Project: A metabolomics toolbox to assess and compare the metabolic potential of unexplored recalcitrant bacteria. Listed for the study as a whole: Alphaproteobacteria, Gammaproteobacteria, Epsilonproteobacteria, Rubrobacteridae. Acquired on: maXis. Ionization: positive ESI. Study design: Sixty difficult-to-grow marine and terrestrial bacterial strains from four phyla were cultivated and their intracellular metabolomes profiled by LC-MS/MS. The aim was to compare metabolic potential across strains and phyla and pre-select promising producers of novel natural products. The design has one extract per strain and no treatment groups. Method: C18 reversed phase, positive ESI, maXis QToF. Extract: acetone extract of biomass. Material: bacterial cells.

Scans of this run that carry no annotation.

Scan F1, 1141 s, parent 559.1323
559.1315 100
559.3456 9

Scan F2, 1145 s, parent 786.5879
86.0963 14
125.0000 13
184.0736 100
185.0769 6

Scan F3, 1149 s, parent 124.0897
83.0605 5
122.0971 17
124.0875 100

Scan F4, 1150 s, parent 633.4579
226.9508 23
633.4548 100

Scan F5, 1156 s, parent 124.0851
83.0604 5
106.0658 3
122.0967 17
124.0871 100

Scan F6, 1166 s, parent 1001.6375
1001.6393 100

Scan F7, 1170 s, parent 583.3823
319.1353 5
583.3818 100

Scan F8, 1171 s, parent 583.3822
319.1368 4
583.3822 100

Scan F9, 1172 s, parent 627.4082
327.2279 12
627.4080 100

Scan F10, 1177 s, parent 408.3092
81.0183 93
94.0265 34
95.0337 5
108.0419 7
122.0579 7
123.0653 6
136.0737 7
137.0809 7
150.0890 14
164.1049 19
178.1205 23
179.1275 6
192.1366 13
206.1514 14
220.1668 7
221.1754 43
248.1626 20
250.1781 100
251.1811 18
266.1730 33
283.2637 5

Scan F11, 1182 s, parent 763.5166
86.0960 1
124.9998 1
184.0736 9
185.0770 1
763.5178 100

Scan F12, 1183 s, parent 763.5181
86.0961 1
125.0001 1
184.0739 7
185.0767 1
507.2773 1
763.5183 100

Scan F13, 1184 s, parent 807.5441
86.0963 1
124.9999 1
146.9818 1
184.0738 9
551.3041 1
625.5166 1
749.5085 1
807.5439 100

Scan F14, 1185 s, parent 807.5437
86.0964 2
125.0001 1
184.0739 8
551.3046 1
625.5168 1
749.5103 1
807.5436 100

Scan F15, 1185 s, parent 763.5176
86.0963 1
124.9999 1
184.0736 6
185.0770 1
507.2761 1
763.5172 100

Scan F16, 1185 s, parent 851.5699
595.3289 1
851.5696 100

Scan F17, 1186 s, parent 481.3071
89.0596 1
133.0861 1
283.2637 5
284.2672 1
481.3060 100

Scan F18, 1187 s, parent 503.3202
89.0598 1
133.0862 1
283.2634 5
284.2674 1
501.3747 1
503.3191 100

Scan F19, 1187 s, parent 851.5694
595.3316 1
851.5699 100

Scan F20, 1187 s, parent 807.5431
86.0964 4
124.9999 2
146.9816 1
184.0737 18
551.3048 1
625.5168 1
749.5095 2
750.5092 1
807.5440 100

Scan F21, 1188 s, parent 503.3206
89.0597 1
283.2638 6
284.2675 1
309.2797 1
501.3762 1
503.3196 100

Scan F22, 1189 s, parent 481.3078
283.2636 4
284.2671 1
481.3063 100

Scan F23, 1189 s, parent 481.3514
283.2643 1
481.3512 100

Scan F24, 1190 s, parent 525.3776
283.2628 1
525.3767 100

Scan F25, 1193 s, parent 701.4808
419.2250 1
701.4814 100

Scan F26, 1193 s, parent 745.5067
463.2512 1
535.2719 1
745.5070 100

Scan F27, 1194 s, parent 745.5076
463.2524 1
535.2728 1
745.5080 100

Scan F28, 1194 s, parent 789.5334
86.0964 1
125.0001 1
184.0738 4
185.0773 1
507.2771 1
579.2987 1
789.5339 100

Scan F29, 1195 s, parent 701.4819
419.2249 1
491.2455 1
701.4823 100

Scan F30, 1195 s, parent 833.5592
551.3035 2
623.3242 1
637.3414 1
833.5597 100

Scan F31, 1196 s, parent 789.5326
86.0961 1
125.0000 1
184.0740 4
185.0777 1
507.2773 2
579.2983 1
789.5338 100

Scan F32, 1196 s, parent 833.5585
551.3036 2
552.3065 1
623.3246 1
637.3403 1
833.5599 100

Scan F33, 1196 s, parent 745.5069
463.2516 1
535.2728 1
745.5074 100

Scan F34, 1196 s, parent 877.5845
595.3293 2
596.3341 1
667.3503 1
681.3653 1
877.5862 100

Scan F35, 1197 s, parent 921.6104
639.3571 2
640.3601 1
711.3778 1
921.6121 100

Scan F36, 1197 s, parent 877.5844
595.3298 2
596.3330 1
667.3514 1
681.3645 1
877.5856 100

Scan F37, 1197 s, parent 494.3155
89.0596 2
133.0860 2
177.1123 1
309.2792 9
310.2830 2
494.3141 100

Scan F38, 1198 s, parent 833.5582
551.3032 2
623.3250 1
833.5598 100

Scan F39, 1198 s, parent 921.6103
639.3561 2
640.3596 1
711.3766 1
921.6121 100

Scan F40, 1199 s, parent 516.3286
89.0596 1
133.0862 1
177.1125 1
309.2796 7
310.2829 2
516.3276 100

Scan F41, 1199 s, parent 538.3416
89.0597 1
133.0861 1
177.1126 1
309.2797 7
310.2828 2
538.3403 100

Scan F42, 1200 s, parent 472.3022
89.0596 3
133.0858 3
177.1120 1
309.2791 11
310.2825 2
472.3008 100

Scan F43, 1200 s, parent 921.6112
639.3561 1
711.3769 1
921.6114 100

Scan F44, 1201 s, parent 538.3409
89.0595 1
133.0858 1
309.2791 6
310.2828 2
538.3400 100

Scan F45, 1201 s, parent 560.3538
89.0600 1
133.0862 1
309.2794 6
310.2826 2
560.3535 100

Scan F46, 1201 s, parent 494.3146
89.0598 1
133.0858 1
177.1124 1
309.2795 6
310.2813 1
494.3137 100

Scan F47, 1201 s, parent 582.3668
89.0596 1
133.0856 1
309.2791 6
310.2824 1
516.3287 1
516.8293 1
582.3663 100

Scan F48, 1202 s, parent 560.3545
89.0598 1
133.0859 1
177.1130 1
309.2796 7
310.2834 2
560.3531 100

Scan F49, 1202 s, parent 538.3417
89.0598 1
133.0862 1
309.2797 6
310.2832 1
538.3400 100

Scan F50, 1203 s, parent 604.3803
89.0596 1
133.0862 1
177.1124 1
309.2790 5
310.2828 1
538.3391 2
538.8413 1
570.3565 1
604.3791 100

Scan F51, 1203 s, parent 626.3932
89.0595 1
133.0863 1
309.2791 5
310.2824 1
560.3533 4
560.8557 2
561.3575 1
592.3684 1
626.3925 100
